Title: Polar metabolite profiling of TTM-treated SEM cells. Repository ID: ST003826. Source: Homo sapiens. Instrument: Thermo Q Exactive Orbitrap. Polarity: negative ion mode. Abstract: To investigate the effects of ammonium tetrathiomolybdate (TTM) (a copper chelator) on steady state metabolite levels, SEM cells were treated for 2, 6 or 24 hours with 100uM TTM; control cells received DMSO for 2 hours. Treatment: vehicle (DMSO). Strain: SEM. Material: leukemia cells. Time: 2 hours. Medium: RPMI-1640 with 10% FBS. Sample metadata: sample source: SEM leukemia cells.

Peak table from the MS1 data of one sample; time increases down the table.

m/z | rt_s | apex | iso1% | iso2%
884.539 | 101 | 2.8e5 | - | -
795.557 | 101 | 2.7e5 | - | -
717.528 | 101 | 2.4e5 | - | -
96.009 | 101 | 2.3e5 | - | -
251.482 | 101 | 2.2e5 | - | -
157.123 | 102 | 3.3e6 | 15 | -
253.144 | 102 | 9.2e5 | - | -
281.139 | 102 | 5.1e5 | - | -
285.134 | 102 | 4.1e5 | - | -
393.769 | 102 | 3.1e5 | - | -
498.288 | 102 | 2.9e5 | - | -
249.149 | 102 | 2.8e5 | - | -
529.275 | 102 | 2.6e5 | - | -
856.609 | 102 | 2.4e5 | - | -
673.483 | 102 | 2.4e5 | - | -
166.040 | 102 | 2.3e5 | - | -
165.040 | 103 | 2.2e6 | - | -
227.128 | 103 | 3.8e5 | - | -
153.991 | 103 | 3.7e5 | - | -
185.154 | 103 | 3.3e5 | - | -
311.150 | 103 | 3.0e5 | - | -
388.154 | 103 | 2.7e5 | - | -
814.560 | 103 | 2.6e5 | - | -
729.564 | 103 | 2.3e5 | - | -
591.943 | 103 | 2.2e5 | - | -
333.091 | 104 | 3.8e6 | 21 | -
171.139 | 104 | 1.3e6 | - | -
289.101 | 104 | 9.6e5 | - | -
153.092 | 104 | 8.0e5 | - | -
297.134 | 104 | 7.6e5 | - | -
211.097 | 104 | 5.3e5 | - | -
167.107 | 104 | 4.3e5 | - | -
183.139 | 104 | 3.6e5 | - | -
556.326 | 104 | 3.1e5 | - | -
149.009 | 104 | 2.5e5 | - | -
227.092 | 105 | 1.5e6 | - | -
269.102 | 105 | 3.8e5 | - | -
267.123 | 105 | 3.2e5 | - | -
155.107 | 105 | 2.8e5 | - | -
143.915 | 105 | 2.7e5 | - | -
144.111 | 105 | 2.1e5 | - | -
229.958 | 107 | 2.9e5 | - | -
185.081 | 108 | 6.9e5 | - | -
241.108 | 108 | 4.2e5 | - | -
236.105 | 109 | 4.4e5 | - | -
757.097 | 109 | 3.3e5 | - | -
804.578 | 109 | 2.8e5 | - | -
747.039 | 110 | 3.5e5 | - | -
212.012 | 111 | 5.3e5 | - | -
106.996 | 111 | 2.3e5 | - | -
349.977 | 112 | 3.4e5 | - | -
154.996 | 112 | 3.0e5 | - | -
281.150 | 112 | 2.4e5 | - | -
271.118 | 112 | 2.3e5 | - | -
728.561 | 113 | 4.3e5 | - | -
458.969 | 113 | 2.4e5 | - | -
143.107 | 115 | 1.6e6 | - | -
165.092 | 115 | 5.9e5 | - | -
238.108 | 115 | 2.3e5 | - | -
214.009 | 115 | 2.1e5 | - | -
235.121 | 116 | 2.6e5 | - | -
226.181 | 116 | 2.0e5 | - | -
875.623 | 116 | 2.0e5 | - | -
135.945 | 118 | 1.4e6 | - | -
744.556 | 118 | 9.5e5 | 52 | -
426.954 | 118 | 2.3e5 | - | -
221.081 | 119 | 2.3e5 | - | -
128.010 | 122 | 2.5e5 | - | -
344.026 | 123 | 2.2e5 | - | -
182.988 | 123 | 2.1e5 | - | -
279.044 | 124 | 1.1e6 | - | -
194.905 | 124 | 9.7e5 | - | -
596.961 | 124 | 8.2e5 | 33 | -
458.056 | 124 | 2.4e5 | - | -
242.176 | 125 | 1.1e6 | - | -
221.045 | 125 | 6.4e5 | - | -
393.980 | 125 | 5.8e5 | - | -
323.034 | 125 | 5.2e5 | - | -
199.097 | 125 | 3.3e5 | - | -
354.961 | 125 | 3.2e5 | - | -
129.092 | 126 | 1.1e6 | - | -
197.996 | 126 | 5.5e5 | - | -
201.113 | 126 | 4.3e5 | - | -
213.113 | 126 | 3.0e5 | - | -
272.883 | 126 | 3.0e5 | - | -
195.029 | 127 | 1.9e6 | - | -
457.052 | 127 | 1.1e6 | - | -
209.045 | 127 | 3.4e5 | - | -
245.102 | 127 | 3.3e5 | - | -
154.947 | 127 | 2.4e5 | - | -
261.097 | 127 | 2.4e5 | - | -
238.127 | 127 | 2.3e5 | - | -
178.982 | 129 | 2.0e5 | - | -
171.066 | 130 | 2.3e5 | - | -
175.097 | 131 | 2.2e5 | - | -
299.040 | 132 | 8.1e5 | - | -
529.996 | 134 | 2.9e5 | - | -
312.054 | 135 | 3.3e5 | - | -
196.033 | 135 | 2.1e5 | - | -
197.009 | 137 | 3.1e6 | 11 | 8
138.019 | 137 | 2.3e6 | - | -
126.995 | 137 | 1.2e6 | - | -
203.092 | 137 | 5.1e5 | - | -
423.026 | 137 | 4.1e5 | - | -
212.020 | 137 | 3.4e5 | - | -
71.890 | 137 | 2.9e5 | - | -
167.048 | 137 | 2.9e5 | - | -
213.076 | 137 | 2.7e5 | - | -
161.035 | 138 | 3.2e6 | 9 | -
199.975 | 138 | 2.5e6 | - | -
171.102 | 138 | 1.1e6 | - | -
169.087 | 138 | 4.8e5 | - | -
133.994 | 138 | 3.2e5 | - | -
231.087 | 138 | 2.5e5 | - | -
148.988 | 138 | 2.3e5 | - | -
178.983 | 139 | 4.8e5 | - | -
128.992 | 139 | 4.3e5 | - | -
187.097 | 140 | 7.2e5 | - | -
240.059 | 140 | 2.6e5 | - | -
116.907 | 141 | 7.1e5 | - | -
208.025 | 141 | 5.9e5 | - | -
127.985 | 141 | 3.3e5 | - | -
243.087 | 141 | 3.2e5 | - | -
482.348 | 141 | 3.0e5 | - | -
160.897 | 141 | 2.8e5 | - | -
115.076 | 142 | 1.9e6 | - | -
141.982 | 142 | 1.1e6 | - | -
125.987 | 142 | 8.9e5 | - | -
201.972 | 142 | 8.5e5 | - | -
169.098 | 142 | 5.5e5 | - | -
143.979 | 142 | 4.2e5 | - | -
183.102 | 142 | 4.1e5 | - | -
157.087 | 142 | 3.7e5 | - | -
155.071 | 142 | 3.5e5 | - | -
172.025 | 142 | 3.1e5 | - | -
103.040 | 142 | 2.1e5 | - | -
239.055 | 144 | 1.3e6 | - | -
129.055 | 144 | 7.8e5 | - | -
118.904 | 144 | 7.3e5 | - | -
246.034 | 144 | 4.4e5 | - | -
200.979 | 144 | 2.5e5 | - | -
120.901 | 144 | 2.4e5 | - | -
454.317 | 145 | 1.1e6 | - | -
148.987 | 145 | 2.7e5 | - | -
350.984 | 145 | 2.7e5 | - | -
320.034 | 145 | 2.6e5 | - | -
162.894 | 145 | 2.5e5 | - | -
369.046 | 145 | 2.4e5 | - | -
131.071 | 146 | 7.5e5 | - | -
329.051 | 146 | 6.7e5 | - | -
490.881 | 146 | 6.7e5 | 28 | -
242.066 | 146 | 4.4e5 | - | -
225.076 | 146 | 4.1e5 | - | -
199.061 | 146 | 2.9e5 | - | -
181.087 | 146 | 2.7e5 | - | -
526.164 | 146 | 2.4e5 | - | -
96.009 | 146 | 2.4e5 | - | -
306.966 | 146 | 2.3e5 | - | -
152.035 | 147 | 1.0e6 | - | -
140.035 | 147 | 5.9e5 | - | -
138.019 | 148 | 3.4e6 | - | -
169.014 | 148 | 1.0e6 | - | -
455.320 | 148 | 3.3e5 | - | -
129.019 | 151 | 9.3e5 | - | -
192.066 | 151 | 7.4e5 | 16 | -
151.040 | 151 | 5.4e5 | - | -
261.936 | 153 | 9.2e5 | - | -
126.011 | 153 | 7.1e5 | - | -
139.023 | 153 | 2.9e5 | - | -
195.066 | 153 | 2.5e5 | - | -
240.051 | 154 | 1.4e6 | 18 | -
215.019 | 154 | 7.5e5 | - | -
284.023 | 154 | 3.6e5 | - | -
91.022 | 155 | 1.7e6 | - | -
172.958 | 155 | 7.7e5 | - | -
196.025 | 155 | 7.7e5 | - | -
186.040 | 155 | 7.6e5 | - | -
364.060 | 155 | 2.9e5 | - | -
172.991 | 155 | 2.5e5 | - | -
161.989 | 156 | 2.4e6 | - | -
149.000 | 156 | 4.0e5 | - | -
151.997 | 156 | 3.0e5 | - | -
174.997 | 156 | 2.4e5 | - | -
220.018 | 157 | 2.2e6 | - | -
407.001 | 157 | 9.8e5 | 18 | -
245.066 | 157 | 8.8e5 | - | -
166.984 | 157 | 5.2e5 | - | -
122.007 | 159 | 3.3e6 | 5 | -
147.056 | 159 | 1.9e6 | - | -
219.041 | 159 | 6.3e5 | - | -
178.984 | 159 | 5.8e5 | - | -
209.009 | 160 | 2.7e6 | 9 | -
136.994 | 160 | 1.9e6 | - | -
224.977 | 160 | 1.1e6 | - | -
241.035 | 161 | 1.7e6 | 14 | -
225.003 | 161 | 3.5e5 | - | -
277.056 | 161 | 3.1e5 | - | -
143.071 | 161 | 3.0e5 | - | -
180.987 | 162 | 3.8e6 | 11 | -
150.990 | 162 | 2.0e6 | - | -
207.029 | 162 | 5.4e5 | - | -
237.040 | 162 | 3.4e5 | - | -
96.999 | 162 | 2.1e5 | - | -
742.953 | 162 | 2.0e5 | - | -
211.024 | 163 | 7.7e5 | - | -
261.061 | 163 | 6.4e5 | - | -
180.030 | 163 | 4.9e5 | - | -
149.993 | 163 | 3.9e5 | - | -
147.020 | 164 | 3.3e6 | - | -
396.947 | 164 | 1.1e6 | 33 | -
468.952 | 164 | 7.1e5 | - | -
179.000 | 164 | 5.2e5 | - | -
297.025 | 164 | 4.4e5 | - | -
121.983 | 164 | 3.4e5 | - | -
178.014 | 164 | 2.5e5 | - | -
185.009 | 164 | 2.4e5 | - | -
159.029 | 164 | 2.3e5 | - | -
138.056 | 164 | 2.2e5 | - | -
194.045 | 166 | 1.9e6 | - | -
255.050 | 166 | 1.1e6 | - | -
165.992 | 166 | 8.0e5 | - | -
226.072 | 166 | 7.4e5 | - | -
223.024 | 166 | 6.6e5 | - | -
359.001 | 166 | 6.5e5 | - | -
150.056 | 166 | 3.8e5 | - | -
418.035 | 166 | 2.4e5 | - | -
291.072 | 166 | 2.4e5 | - | -
190.054 | 166 | 2.2e5 | - | -
298.913 | 166 | 2.0e5 | - | -
270.061 | 167 | 2.0e6 | - | -
289.056 | 167 | 3.7e5 | - | -
121.029 | 168 | 3.6e6 | 8 | -
165.019 | 168 | 2.5e6 | 10 | -
154.998 | 168 | 1.9e6 | - | -
157.014 | 168 | 8.9e5 | - | -
141.019 | 168 | 7.1e5 | - | -
453.024 | 168 | 6.0e5 | - | -
151.005 | 168 | 5.6e5 | - | -
327.035 | 168 | 5.1e5 | - | -
111.008 | 168 | 4.7e5 | - | -
322.050 | 168 | 3.7e5 | - | -
415.006 | 168 | 3.5e5 | - | -
148.988 | 168 | 3.1e5 | - | -
213.004 | 168 | 3.0e5 | - | -
180.995 | 168 | 2.8e5 | - | -
206.046 | 168 | 2.4e5 | - | -
162.992 | 168 | 2.2e5 | - | -
98.949 | 168 | 2.0e5 | - | -
182.045 | 169 | 2.7e6 | 12 | -
199.024 | 169 | 1.7e6 | - | -
254.066 | 169 | 1.1e6 | - | -
192.030 | 169 | 5.6e5 | - | -
201.040 | 169 | 4.8e5 | - | -
389.008 | 169 | 4.8e5 | - | -
157.050 | 169 | 2.6e5 | - | -
582.990 | 169 | 2.6e5 | - | -
268.046 | 169 | 2.2e5 | - | -
189.040 | 170 | 1.3e6 | - | -
353.049 | 170 | 9.5e5 | 22 | -
178.051 | 170 | 9.5e5 | - | -
426.286 | 170 | 7.2e5 | - | -
82.030 | 170 | 5.4e5 | - | -
238.035 | 170 | 4.5e5 | - | -
108.045 | 170 | 4.0e5 | - | -
252.051 | 170 | 3.6e5 | - | -
350.045 | 170 | 3.3e5 | - | -
258.920 | 171 | 5.2e5 | - | -
265.046 | 171 | 4.2e5 | - | -
198.954 | 171 | 3.4e5 | - | -
181.025 | 171 | 2.1e5 | - | -
212.056 | 173 | 6.8e5 | - | -
210.077 | 173 | 4.1e5 | - | -
310.002 | 173 | 3.2e5 | - | -
265.035 | 173 | 2.1e5 | - | -
226.035 | 174 | 1.5e6 | - | -
198.040 | 174 | 1.3e6 | - | -
313.056 | 174 | 9.5e5 | - | -
225.040 | 174 | 7.7e5 | - | -
322.907 | 174 | 5.6e5 | - | -
126.019 | 174 | 4.7e5 | - | -
181.014 | 174 | 4.6e5 | - | -
122.995 | 174 | 4.3e5 | - | -
284.077 | 174 | 3.3e5 | - | -
98.025 | 174 | 3.1e5 | - | -
214.035 | 174 | 2.8e5 | - | -
150.019 | 174 | 2.4e5 | - | -
260.049 | 174 | 2.3e5 | - | -
355.067 | 174 | 2.0e5 | - | -
128.035 | 175 | 5.1e5 | - | -
227.056 | 175 | 3.2e5 | - | -
347.098 | 175 | 2.9e5 | - | -
257.066 | 175 | 2.8e5 | - | -
254.030 | 175 | 2.4e5 | - | -
253.035 | 176 | 6.1e5 | - | -
328.013 | 176 | 3.0e5 | - | -
295.046 | 176 | 2.4e5 | - | -
208.061 | 176 | 2.3e5 | - | -
209.056 | 176 | 2.2e5 | - | -
210.040 | 177 | 1.2e6 | - | -
137.024 | 177 | 8.3e5 | - | -
222.040 | 177 | 7.5e5 | - | -
202.035 | 177 | 7.4e5 | - | -
359.062 | 177 | 4.3e5 | - | -
267.050 | 177 | 3.7e5 | - | -
311.040 | 177 | 3.5e5 | - | -
200.028 | 177 | 2.3e5 | - | -
259.045 | 178 | 1.6e6 | - | -
287.040 | 178 | 1.6e6 | - | -
213.040 | 178 | 1.3e6 | - | -
196.061 | 178 | 8.9e5 | - | -
462.899 | 178 | 8.1e5 | - | -
142.051 | 178 | 5.7e5 | - | -
224.020 | 178 | 5.6e5 | - | -
139.051 | 178 | 5.5e5 | - | -
178.985 | 178 | 5.1e5 | - | -
297.061 | 178 | 4.8e5 | - | -
317.051 | 178 | 4.6e5 | - | -
315.072 | 178 | 3.7e5 | - | -
169.050 | 178 | 2.9e5 | - | -
187.061 | 178 | 2.9e5 | - | -
135.002 | 178 | 2.8e5 | - | -
149.035 | 178 | 2.7e5 | - | -
427.289 | 178 | 2.2e5 | - | -
294.061 | 178 | 2.0e5 | - | -
152.971 | 179 | 2.3e6 | - | -
151.963 | 179 | 1.3e6 | - | -
273.061 | 179 | 7.8e5 | - | -
480.890 | 179 | 5.9e5 | - | -
178.984 | 179 | 5.8e5 | - | -
414.919 | 179 | 5.7e5 | - | -
127.040 | 179 | 5.6e5 | - | -
363.108 | 179 | 4.9e5 | - | -
181.050 | 179 | 4.8e5 | - | -
111.045 | 179 | 2.8e5 | - | -
327.072 | 179 | 2.4e5 | - | -
325.056 | 179 | 2.3e5 | - | -
264.051 | 179 | 2.3e5 | - | -
127.003 | 181 | 3.0e6 | - | -
139.040 | 181 | 7.9e5 | - | -
469.055 | 181 | 3.9e5 | - | -
312.072 | 181 | 3.0e5 | - | -
131.035 | 181 | 2.2e5 | - | -
238.072 | 181 | 2.1e5 | - | -
285.061 | 182 | 4.3e5 | - | -
211.061 | 182 | 2.5e5 | - | -
126.968 | 183 | 3.5e6 | - | -
392.985 | 183 | 1.7e6 | - | -
83.014 | 183 | 1.5e6 | - | -
151.051 | 183 | 7.6e5 | - | -
168.966 | 183 | 7.5e5 | - | -
124.040 | 183 | 7.1e5 | - | -
224.056 | 183 | 4.9e5 | - | -
282.061 | 183 | 4.0e5 | - | -
123.020 | 183 | 3.5e5 | - | -
111.056 | 183 | 2.3e5 | - | -
310.056 | 183 | 2.1e5 | - | -
347.034 | 183 | 2.1e5 | - | -
168.030 | 184 | 2.1e6 | - | -
228.051 | 184 | 1.2e6 | - | -
260.922 | 184 | 1.0e6 | - | -
216.933 | 184 | 6.3e5 | - | -
234.061 | 184 | 5.5e5 | - | -
164.035 | 184 | 3.8e5 | - | -
85.029 | 184 | 3.5e5 | - | -
197.045 | 184 | 3.2e5 | - | -
236.056 | 184 | 2.6e5 | - | -
166.998 | 184 | 2.0e5 | - | -
183.029 | 185 | 1.5e6 | - | -
171.030 | 185 | 8.7e5 | - | -
319.969 | 185 | 5.7e5 | - | -
303.071 | 185 | 2.1e5 | - | -
275.040 | 186 | 2.5e6 | - | -
105.019 | 186 | 8.3e5 | - | -
167.994 | 186 | 8.2e5 | - | -
258.061 | 186 | 4.2e5 | - | -
400.948 | 186 | 3.8e5 | - | -
413.029 | 186 | 3.7e5 | - | -
393.989 | 186 | 2.8e5 | - | -
822.580 | 186 | 2.7e5 | - | -
296.077 | 186 | 2.7e5 | - | -
153.974 | 186 | 2.2e5 | - | -
151.993 | 186 | 2.2e5 | - | -
231.050 | 188 | 1.2e6 | - | -
301.056 | 188 | 4.3e5 | - | -
551.017 | 188 | 3.7e5 | - | -
177.997 | 188 | 3.3e5 | - | -
307.959 | 188 | 3.2e5 | - | -
264.072 | 188 | 2.9e5 | - | -
410.959 | 189 | 3.4e6 | - | -
124.991 | 189 | 3.0e6 | - | -
365.975 | 189 | 2.6e6 | - | -
147.030 | 189 | 1.6e6 | - | -
243.050 | 189 | 1.2e6 | - | -
125.024 | 189 | 6.2e5 | - | -
165.996 | 189 | 5.1e5 | - | -
245.030 | 189 | 3.7e5 | - | -
221.021 | 189 | 3.0e5 | - | -
173.045 | 189 | 2.8e5 | - | -
908.835 | 189 | 2.6e5 | - | -
95.025 | 189 | 2.3e5 | - | -
